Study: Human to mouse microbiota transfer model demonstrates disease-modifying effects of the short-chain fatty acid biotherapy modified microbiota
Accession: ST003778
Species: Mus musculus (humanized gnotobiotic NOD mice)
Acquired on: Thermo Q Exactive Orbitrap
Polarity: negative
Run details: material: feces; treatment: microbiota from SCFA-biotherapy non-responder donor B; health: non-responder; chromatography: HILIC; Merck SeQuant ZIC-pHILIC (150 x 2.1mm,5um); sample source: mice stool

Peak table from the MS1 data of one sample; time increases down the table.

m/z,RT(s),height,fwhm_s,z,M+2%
348.1928,292,6.4e5,6,-,-
519.3293,293,1.3e6,10,-,-
394.2289,293,1.2e6,10,-,-
259.1813,293,1.0e6,13,-,-
448.2808,293,9.1e5,5,-,-
512.2686,293,7.8e5,8,-,-
515.1219,294,1.5e6,21,-,-
504.3393,294,1.4e6,9,-,-
516.3037,294,1.2e6,6,-,-
357.1666,295,3.2e6,14,-,-
365.2329,295,2.4e6,9,-,-
465.3226,295,2.1e6,12,-,-
368.1784,295,1.6e6,10,-,-
361.1403,295,1.5e6,15,-,-
553.2704,295,1.3e6,8,-,-
815.5649,295,1.3e6,7,-,-
459.1792,295,1.1e6,11,-,-
244.6056,295,2.6e6,7,-,-
367.1758,295,1.5e6,14,-,-
421.1860,295,1.3e6,9,-,-
333.1461,295,1.3e6,14,-,-
319.1296,295,1.3e6,7,-,-
565.3222,296,2.6e6,10,-,-
264.6237,296,2.5e6,8,-,-
405.1602,296,2.5e6,11,-,-
215.6174,296,2.4e6,9,-,-
214.1084,296,2.1e6,11,-,-
330.2027,296,2.1e6,9,-,-
397.1858,296,1.8e6,8,-,-
199.0975,296,1.8e6,8,-,-
276.6384,296,1.8e6,6,-,-
307.0830,296,1.7e6,34,-,-
129.0556,296,1.6e6,31,-,-
377.1726,296,1.4e6,12,-,-
235.1704,296,1.4e6,8,-,-
465.2354,296,1.3e6,8,-,-
241.1444,296,1.2e6,14,-,-
422.1918,296,1.2e6,10,-,-
341.1589,296,1.1e6,7,-,-
193.1156,296,1.1e6,7,-,-
349.0928,296,1.0e6,30,-,-
170.0949,296,9.6e5,5,-,-
360.1085,296,9.3e5,59,-,-
653.3378,297,3.2e6,6,1,-
228.6342,297,3.1e6,7,-,-
539.2506,297,3.0e6,6,-,-
347.2439,297,3.0e6,6,-,-
393.1663,297,2.9e6,11,-,-
200.5942,297,2.9e6,7,-,-
381.1923,297,2.9e6,7,-,-
128.0351,297,2.9e6,8,-,-
257.1758,297,2.8e6,5,-,-
402.1956,297,2.8e6,11,-,-
266.1271,297,2.7e6,5,-,-
227.0833,297,2.5e6,7,-,-
289.1656,297,2.4e6,7,-,-
373.1863,297,2.4e6,8,-,-
309.1459,297,2.3e6,5,-,-
441.2134,297,2.3e6,12,-,-
224.6087,297,2.3e6,10,-,-
193.0703,297,2.2e6,7,-,-
259.1551,297,2.2e6,25,-,-
332.1186,297,2.2e6,10,-,-
293.1329,297,2.2e6,4,-,-
329.1970,297,2.2e6,7,-,-
325.1409,297,2.1e6,19,-,-
399.1994,297,2.1e6,11,-,-
323.1615,297,2.1e6,7,-,-
371.2071,297,2.1e6,5,-,-
417.2487,297,2.1e6,6,-,-
389.2532,297,2.0e6,9,-,-
448.2368,297,2.0e6,8,-,-
205.6008,297,2.0e6,9,-,-
269.1394,297,2.0e6,7,-,-
419.1847,297,1.9e6,8,-,-
392.1811,297,1.8e6,9,-,-
340.2128,297,1.8e6,9,-,-
232.6422,297,1.8e6,5,-,-
489.2706,297,1.8e6,5,-,-
336.1570,297,1.8e6,8,-,-
253.1444,297,1.7e6,7,-,-
459.2219,297,1.6e6,5,-,-
461.1943,297,1.6e6,7,-,-
341.1176,297,1.5e6,9,-,-
442.2170,297,1.5e6,9,-,-
275.1316,297,1.5e6,5,-,-
215.0835,297,1.4e6,4,-,-
464.2750,297,1.4e6,10,-,-
373.2223,297,1.3e6,9,-,-
202.5955,297,1.3e6,10,-,-
222.6071,297,1.3e6,4,-,-
191.0999,297,1.3e6,5,-,-
265.1446,297,1.3e6,7,-,-
424.2061,297,1.3e6,9,-,-
357.2130,297,1.3e6,10,-,-
364.1876,297,1.2e6,9,-,-
237.1242,297,1.2e6,31,-,-
440.1790,297,1.1e6,8,-,-
781.3541,297,1.1e6,5,-,-
416.1749,297,1.1e6,10,-,-
